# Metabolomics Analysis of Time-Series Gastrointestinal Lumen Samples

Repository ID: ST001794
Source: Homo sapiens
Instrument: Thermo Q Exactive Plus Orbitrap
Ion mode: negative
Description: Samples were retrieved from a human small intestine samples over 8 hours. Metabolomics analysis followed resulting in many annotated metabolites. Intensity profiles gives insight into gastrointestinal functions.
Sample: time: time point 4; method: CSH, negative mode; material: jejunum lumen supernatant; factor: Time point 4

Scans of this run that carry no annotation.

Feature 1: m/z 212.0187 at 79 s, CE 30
92.0489 [320]; 134.0262 [62]; 136.0419 [222]; 140.9996 [325]
146.0956 [471]; 148.1113 [1000]; 156.0105 [235]

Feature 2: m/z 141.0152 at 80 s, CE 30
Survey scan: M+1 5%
75.0014 [987]; 91.1014 [872]; 94.0105 [740]; 94.8860 [964]
103.9679 [852]; 105.1316 [991]; 107.1119 [1000]; 116.1165 [918]
119.0816 [857]; 125.1697 [854]; 127.8982 [917]; 131.0345 [930]
132.1425 [684]; 141.0180 [909]

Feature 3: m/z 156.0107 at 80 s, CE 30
78.9719 [32]; 92.0488 [440]; 156.0107 [1000]

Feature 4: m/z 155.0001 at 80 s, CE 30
154.9456 [1000]; 154.9772 [8]

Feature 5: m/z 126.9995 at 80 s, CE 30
83.0676 [1000]; 95.1463 [991]

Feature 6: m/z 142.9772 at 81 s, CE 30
105.1501 [437]; 121.9007 [563]; 142.9771 [1000]

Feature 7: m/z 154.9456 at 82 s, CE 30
72.9912 [7]; 154.9457 [1000]

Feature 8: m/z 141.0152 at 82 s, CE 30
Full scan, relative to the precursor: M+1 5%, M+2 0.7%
95.9182 [824]; 97.0979 [881]; 100.0961 [976]; 101.1338 [1000]
103.0831 [852]; 107.1106 [865]; 110.0815 [913]

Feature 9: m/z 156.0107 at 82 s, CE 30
79.9793 [20]; 92.0489 [427]; 156.0108 [1000]

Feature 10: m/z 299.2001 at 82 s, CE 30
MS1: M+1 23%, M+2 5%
74.7982 [14]; 174.9906 [10]; 217.0017 [22]; 299.2000 [1000]

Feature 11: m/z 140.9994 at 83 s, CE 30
81.0856 [784]; 90.0149 [776]; 100.9035 [810]; 106.1145 [911]
124.8686 [728]; 132.1292 [1000]; 135.0130 [831]

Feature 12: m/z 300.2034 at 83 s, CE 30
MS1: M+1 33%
75.0494 [8]; 75.0535 [6]; 254.2972 [5]; 277.3228 [6]
300.2036 [1000]

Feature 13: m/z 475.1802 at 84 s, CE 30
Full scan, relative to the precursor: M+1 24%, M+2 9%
82.1134 [35]; 154.9457 [800]; 162.9832 [33]; 172.9561 [1000]
175.0349 [42]; 257.2256 [66]; 299.2050 [43]; 301.2145 [279]
392.8502 [55]

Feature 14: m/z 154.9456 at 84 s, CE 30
136.9358 [8]; 154.9456 [1000]

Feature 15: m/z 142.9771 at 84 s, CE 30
71.1165 [470]; 77.1514 [476]; 77.5759 [498]; 82.7793 [461]
88.1569 [437]; 142.9772 [1000]

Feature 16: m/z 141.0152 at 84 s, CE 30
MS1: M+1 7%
74.4999 [435]; 95.5602 [402]; 141.0190 [1000]

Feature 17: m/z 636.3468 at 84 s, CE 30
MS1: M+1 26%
141.0151 [1000]; 203.2164 [34]; 255.2318 [47]

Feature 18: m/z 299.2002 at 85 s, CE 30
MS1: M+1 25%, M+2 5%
74.7979 [13]; 196.7447 [12]; 299.2000 [1000]

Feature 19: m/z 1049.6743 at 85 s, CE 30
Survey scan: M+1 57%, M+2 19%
224.0685 [87]; 255.2317 [1000]; 480.3073 [955]; 554.3439 [44]

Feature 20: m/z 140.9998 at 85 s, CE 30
76.5629 [848]; 80.8783 [841]; 92.4972 [786]; 103.4401 [1000]
111.0815 [883]; 115.6315 [834]

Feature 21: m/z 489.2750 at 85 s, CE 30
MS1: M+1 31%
283.1090 [1000]

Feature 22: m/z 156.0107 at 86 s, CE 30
78.9717 [40]; 79.9795 [17]; 92.0488 [492]; 156.0108 [1000]

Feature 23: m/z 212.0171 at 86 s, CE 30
92.0489 [319]; 136.0420 [266]; 140.9997 [382]; 146.0959 [484]
148.1114 [1000]; 156.0108 [263]

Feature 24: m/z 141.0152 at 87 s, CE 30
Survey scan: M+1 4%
117.1006 [754]; 123.0943 [811]; 126.8289 [868]; 141.0188 [1000]

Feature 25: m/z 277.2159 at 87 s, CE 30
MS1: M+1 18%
277.2159 [1000]; 277.2870 [9]

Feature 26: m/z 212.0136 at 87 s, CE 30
92.0489 [306]; 134.0262 [50]; 136.0418 [237]; 140.9997 [363]
146.0957 [463]; 148.1114 [1000]; 156.0108 [216]

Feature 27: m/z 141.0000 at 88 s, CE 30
78.3821 [796]; 91.8976 [800]; 98.9972 [1000]; 128.9245 [779]

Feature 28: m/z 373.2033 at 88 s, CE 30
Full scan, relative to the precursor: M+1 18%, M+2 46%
277.2160 [1000]

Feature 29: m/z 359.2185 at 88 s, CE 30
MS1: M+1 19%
277.2159 [1000]; 359.2192 [128]

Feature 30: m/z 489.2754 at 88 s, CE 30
283.1088 [1000]

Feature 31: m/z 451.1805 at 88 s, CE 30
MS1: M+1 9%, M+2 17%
154.9456 [686]; 172.9562 [1000]; 277.2157 [221]

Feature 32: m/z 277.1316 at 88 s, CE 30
233.2277 [825]; 275.2014 [1000]

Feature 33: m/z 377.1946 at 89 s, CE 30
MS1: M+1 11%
78.9644 [38]; 98.9702 [716]; 277.2159 [1000]; 279.2229 [91]

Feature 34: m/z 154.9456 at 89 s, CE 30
154.9456 [1000]; 154.9774 [8]

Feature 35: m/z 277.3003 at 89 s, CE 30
196.8540 [1000]; 233.2264 [525]

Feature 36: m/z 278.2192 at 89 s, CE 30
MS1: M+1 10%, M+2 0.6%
260.2098 [10]; 278.2194 [1000]

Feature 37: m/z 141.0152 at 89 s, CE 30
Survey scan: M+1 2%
73.3155 [679]; 75.9868 [672]; 83.7169 [625]; 95.9500 [732]
141.0185 [1000]

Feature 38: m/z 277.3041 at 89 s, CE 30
277.1247 [7]; 277.2159 [1000]; 277.2873 [10]

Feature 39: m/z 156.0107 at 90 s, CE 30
78.9715 [23]; 79.9795 [20]; 92.0488 [490]; 156.0108 [1000]

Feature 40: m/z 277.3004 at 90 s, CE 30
277.2159 [1000]

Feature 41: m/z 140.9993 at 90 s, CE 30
70.9833 [900]; 92.1988 [1000]; 130.6054 [886]

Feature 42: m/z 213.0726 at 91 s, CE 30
92.0490 [130]; 93.0521 [234]; 136.0421 [138]; 137.0454 [94]
141.0002 [152]; 142.0033 [226]; 147.0993 [426]; 148.1115 [87]
149.1149 [1000]; 156.0105 [99]; 157.0141 [167]

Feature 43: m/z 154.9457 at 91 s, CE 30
154.9456 [1000]; 154.9881 [6]

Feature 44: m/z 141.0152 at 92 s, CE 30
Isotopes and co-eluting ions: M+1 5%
77.3125 [934]; 77.6590 [848]; 83.6273 [810]; 98.7469 [829]
132.2405 [1000]

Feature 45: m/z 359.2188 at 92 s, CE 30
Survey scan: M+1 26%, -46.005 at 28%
176.9274 [90]; 194.9384 [168]; 276.8879 [92]; 276.9418 [80]
277.2159 [1000]; 294.8990 [94]; 359.2184 [96]

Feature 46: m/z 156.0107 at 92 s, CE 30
78.9716 [37]; 79.9795 [22]; 92.0488 [441]; 156.0107 [1000]

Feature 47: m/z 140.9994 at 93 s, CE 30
70.1210 [1000]; 76.8512 [898]

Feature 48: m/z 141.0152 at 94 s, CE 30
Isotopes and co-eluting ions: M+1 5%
77.2906 [513]; 141.0186 [1000]

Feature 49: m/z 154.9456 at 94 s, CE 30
154.9456 [1000]; 154.9845 [8]

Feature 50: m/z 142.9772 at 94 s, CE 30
80.3588 [646]; 136.8397 [717]; 142.9763 [1000]

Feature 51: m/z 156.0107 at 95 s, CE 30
78.9714 [15]; 79.9793 [37]; 92.0488 [452]; 156.0107 [1000]
